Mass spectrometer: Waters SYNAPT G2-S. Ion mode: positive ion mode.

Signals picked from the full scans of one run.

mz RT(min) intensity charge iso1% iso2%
221.092 0.95 2.7e3 - - -
158.081 0.95 2.7e3 - - -
286.139 0.95 2.6e3 - - -
370.073 0.95 2.5e3 - - -
136.061 0.95 2.2e3 - - -
288.119 0.95 1.7e3 - - -
348.069 0.95 1.6e3 - - -
483.083 0.95 1.5e3 - - -
162.077 0.95 1.3e3 - - -
605.167 0.95 1.2e3 - - -
310.100 0.95 1.1e3 - - -
228.085 0.95 1.1e3 - - -
181.097 0.95 1.1e3 - - -
327.068 0.95 9.3e2 - - -
188.056 0.95 9.1e2 - - -
241.130 0.95 6.8e2 - - -
183.077 0.95 5.6e2 - - -
600.212 0.95 5.2e2 - - -
237.124 0.95 3.8e2 - - -
128.071 0.96 5.6e3 - - -
304.102 0.96 5.4e3 - - -
421.084 0.96 4.2e3 - - -
185.042 0.96 2.1e3 - - -
186.076 0.96 1.9e3 - - -
370.172 0.96 1.9e3 - - -
196.097 0.96 1.3e3 - - -
266.069 0.96 6.7e2 - - -
226.119 0.98 2.4e3 - - -
140.071 0.98 1.5e3 - - -
224.055 0.98 1.1e3 - - -
252.090 0.98 8.8e2 - - -
243.043 0.98 7.0e2 - - -
148.076 0.98 6.8e2 - - -
159.066 0.98 5.7e2 - - -
299.068 0.98 4.4e2 - - -
122.060 1.00 7.7e3 - - -
202.017 1.00 7.0e3 - - -
185.092 1.00 4.5e3 - - -
303.112 1.00 3.2e3 - - -
167.081 1.00 2.9e3 - - -
